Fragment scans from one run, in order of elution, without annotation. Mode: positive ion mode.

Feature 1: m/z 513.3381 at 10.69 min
513.337	999
327.248	7
57.038	52
56.929	6

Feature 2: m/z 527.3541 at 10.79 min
527.494	7
527.354	999
527.212	6
526.389	13

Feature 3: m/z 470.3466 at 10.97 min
435.416	109
404.375	116
383.163	103
321.745	116
303.966	114
259.203	99
203.826	107
149.059	999
136.108	97
108.843	94
68.984	100
64.938	104

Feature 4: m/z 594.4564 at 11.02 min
514.417	672
480.238	807
401.243	715
287.718	677
229.143	999
197.221	709
183.100	609
181.016	715
144.097	621
112.906	653
106.915	600
82.063	584
69.085	679
66.004	631
56.041	815

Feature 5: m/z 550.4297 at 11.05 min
540.661	36
488.907	39
430.271	42
410.655	40
399.684	36
347.209	59
277.023	42
229.143	999
215.127	82
199.976	41
194.822	55
132.975	35
105.982	36
63.979	35
61.041	55
58.980	32
56.957	31

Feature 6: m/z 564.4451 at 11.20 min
477.514	75
427.127	69
406.808	65
378.305	84
361.220	138
350.194	74
297.370	68
285.351	77
243.158	999
159.901	78
153.073	74
139.111	65
120.049	74
82.922	64

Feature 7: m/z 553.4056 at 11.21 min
553.410	999
517.356	11
328.252	9
327.250	21

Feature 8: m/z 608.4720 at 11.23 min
534.997	805
327.248	999

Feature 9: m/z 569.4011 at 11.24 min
569.401	999
567.422	111
63.047	6

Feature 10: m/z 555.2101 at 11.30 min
555.211	999
519.371	76
517.350	22
511.366	11
491.920	7
383.240	10
363.826	8
330.875	7
327.251	39
283.224	21
234.925	8
177.854	8
177.046	7
172.927	8
125.878	12
114.133	7
101.916	7
87.043	12
78.079	9
61.074	6
50.949	8

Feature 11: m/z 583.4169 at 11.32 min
583.416	999
328.254	9
327.250	25
64.936	27

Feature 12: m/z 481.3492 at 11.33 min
481.348	999
53.595	15
53.483	53

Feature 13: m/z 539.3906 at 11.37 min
539.390	999
60.043	14
59.935	6
59.932	46

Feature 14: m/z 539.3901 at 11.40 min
539.390	999
537.412	13
219.114	6
60.044	17
59.932	53

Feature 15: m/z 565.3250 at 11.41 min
327.339	205
327.250	279
310.309	999
309.329	214
299.305	354
282.278	897
281.295	227
62.935	418

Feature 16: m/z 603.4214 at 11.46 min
603.422	999
67.047	53

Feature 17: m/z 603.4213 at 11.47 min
603.421	999
67.047	52

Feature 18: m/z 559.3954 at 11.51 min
559.395	999
559.327	14
559.287	13
559.240	11

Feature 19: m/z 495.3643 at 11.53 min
495.363	999
55.041	52

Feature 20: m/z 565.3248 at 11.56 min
565.332	999
509.267	10
381.260	27
328.256	6
327.250	67
62.925	7

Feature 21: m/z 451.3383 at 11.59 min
451.338	999
50.040	7

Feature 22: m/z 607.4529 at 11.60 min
607.458	999
590.446	159
589.441	206
561.446	39
546.455	170
545.452	360
520.440	244
519.436	670
519.371	28
519.338	17
347.184	17
283.223	30

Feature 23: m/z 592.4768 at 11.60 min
574.229	242
556.371	266
548.396	262
442.091	241
436.212	220
420.167	253
327.254	274
271.190	999
254.756	364
227.119	251
183.138	432
152.847	234
89.918	237
56.953	192

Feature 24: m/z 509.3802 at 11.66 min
509.491	8
509.380	999
508.481	11
508.410	118

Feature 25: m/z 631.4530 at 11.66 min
631.453	999
631.366	16
631.324	18
631.268	13

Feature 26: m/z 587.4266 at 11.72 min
587.427	999
587.347	20
587.311	24
587.261	15
587.210	5

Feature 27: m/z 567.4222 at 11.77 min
567.421	999
63.047	54
62.939	9

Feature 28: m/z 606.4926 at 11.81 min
554.309	41
543.391	40
528.907	48
513.852	43
461.524	40
406.300	49
389.464	46
370.843	52
285.205	999
271.192	58
262.114	155
261.107	197
211.235	38
182.839	46
68.888	37
61.082	50

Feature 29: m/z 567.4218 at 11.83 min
567.422	999
565.443	82
63.050	7
63.047	50
62.939	26

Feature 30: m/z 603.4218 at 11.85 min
603.421	999
549.365	29
548.362	209
547.359	451
547.286	9
547.254	9
67.047	51
60.929	10

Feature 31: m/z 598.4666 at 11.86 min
563.074	45
555.822	46
544.533	45
445.887	45
434.083	39
390.726	39
327.250	43
283.223	94
265.143	116
264.740	40
221.117	999
220.927	40
197.842	38
197.152	41
193.121	294
191.154	37
162.016	42
124.879	40
112.927	40
112.022	41
69.023	40
56.054	39

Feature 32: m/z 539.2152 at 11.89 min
539.215	999
503.370	35
323.211	43
322.208	44
321.205	28
309.280	9
301.312	6
300.309	15
299.306	10
284.286	6
283.281	43
283.225	7
282.277	37
281.296	8
278.183	8
277.180	8
256.262	12
99.044	5
59.930	7
59.913	50

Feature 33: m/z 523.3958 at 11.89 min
523.394	999
58.047	9

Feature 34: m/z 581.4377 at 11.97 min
581.437	999
521.414	6
283.223	10

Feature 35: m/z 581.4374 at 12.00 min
581.437	999
283.224	6

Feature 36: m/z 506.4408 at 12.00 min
185.153	999

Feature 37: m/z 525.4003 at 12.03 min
525.406	999
369.260	11

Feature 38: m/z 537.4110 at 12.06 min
537.411	999
299.305	42
283.281	5
282.278	139
281.294	34

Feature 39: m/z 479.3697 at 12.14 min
479.492	7
479.369	999
479.247	7
478.392	14

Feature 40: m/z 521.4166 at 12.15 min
521.420	999
385.176	40
200.172	407
199.169	593
138.135	17
137.132	42
89.059	14
85.101	14
71.085	14
57.935	48

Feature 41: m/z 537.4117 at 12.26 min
537.409	999
477.389	28
299.305	100
282.278	293
281.294	77

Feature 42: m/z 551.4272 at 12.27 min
551.427	999
296.293	5
283.224	6
282.279	6

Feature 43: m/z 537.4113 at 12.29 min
537.410	999
477.389	5
300.309	5
299.305	49
283.282	12
282.278	150
281.294	42
261.161	18

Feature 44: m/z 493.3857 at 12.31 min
493.384	999
54.932	7

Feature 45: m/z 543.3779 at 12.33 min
543.377	999
508.404	7
507.400	215

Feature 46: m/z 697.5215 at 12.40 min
697.522	999
518.076	7
327.251	11
289.179	8
189.137	5

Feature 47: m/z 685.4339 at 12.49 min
685.432	999
670.405	5

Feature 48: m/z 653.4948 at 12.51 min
653.494	999
289.179	42

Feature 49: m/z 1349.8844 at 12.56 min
1240.940	44
934.294	42
886.199	44
821.449	44
687.440	465
686.435	999
685.435	507
222.151	41
208.833	47
195.155	42
169.212	48
114.047	36
109.135	42
108.873	40
100.966	39
83.109	37
81.925	37
77.959	36
76.033	39
75.046	35

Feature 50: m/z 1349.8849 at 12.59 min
1301.153	34
1261.643	37
1194.332	34
1134.480	30
784.304	34
732.999	31
687.440	518
686.436	999
685.434	455
665.613	35
555.286	38
543.520	30
328.716	30
287.923	31
278.734	33
167.195	30
156.035	31
94.931	31
92.029	38
85.067	34
74.033	29
52.900	29

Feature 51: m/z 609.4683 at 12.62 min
609.468	999
289.177	6

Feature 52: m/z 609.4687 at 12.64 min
609.468	999
607.490	14

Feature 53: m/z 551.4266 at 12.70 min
551.425	999
495.264	11
439.201	10
313.282	5
299.305	6
296.256	14
282.277	14

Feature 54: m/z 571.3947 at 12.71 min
571.394	999
535.431	106
533.410	8

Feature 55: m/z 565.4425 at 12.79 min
565.441	999
327.335	34
310.309	105
309.325	24
299.304	33
282.278	110
281.294	25
62.939	11

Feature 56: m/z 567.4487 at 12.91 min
370.229	122
369.224	901
325.236	364
325.200	104
63.050	383
63.047	999
62.939	403

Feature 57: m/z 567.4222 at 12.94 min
567.420	999
413.253	6
370.228	5
369.223	46
367.245	6
325.234	26
325.198	7
311.314	6
283.281	8
283.223	7
282.278	5
63.049	11
63.047	48
62.938	8

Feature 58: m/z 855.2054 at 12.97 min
855.203	999
670.521	24
648.144	25
531.303	25
476.299	26
471.186	23
316.387	22
300.783	25
159.850	27
127.123	22
107.144	23
103.961	21
103.128	22
95.133	43
95.022	41
90.866	20
86.917	20
79.054	22
65.014	23

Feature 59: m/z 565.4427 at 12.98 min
565.440	999
327.336	37
310.309	126
309.325	26
299.304	39
282.278	128
281.294	31

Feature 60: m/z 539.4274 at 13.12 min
539.427	999
301.311	19
300.308	58
299.305	38
284.285	57
283.281	167
282.299	23
282.276	105
281.294	29
60.048	14
59.936	51

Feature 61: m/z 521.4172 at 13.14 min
521.416	999
58.047	16
57.935	54

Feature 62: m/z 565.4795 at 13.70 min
565.482	999
327.336	40
310.309	129
309.325	33
299.304	46
282.278	129
281.294	31

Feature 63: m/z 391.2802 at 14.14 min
342.313	40
327.003	43
212.025	40
197.221	48
194.783	60
189.901	43
167.032	123
149.023	999
146.069	43
98.117	49
82.924	41
79.062	37
55.025	35

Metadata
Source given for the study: environmental samples
MS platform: Q Exactive
Study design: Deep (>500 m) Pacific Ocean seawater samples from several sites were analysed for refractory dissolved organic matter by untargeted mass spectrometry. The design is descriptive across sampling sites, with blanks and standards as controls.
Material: deep seawater dissolved organic matter
Setting: GOSHIP cruise, Pacific, deep water (>500 m)
Title: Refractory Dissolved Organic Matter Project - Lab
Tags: dissolved organic matter
Repository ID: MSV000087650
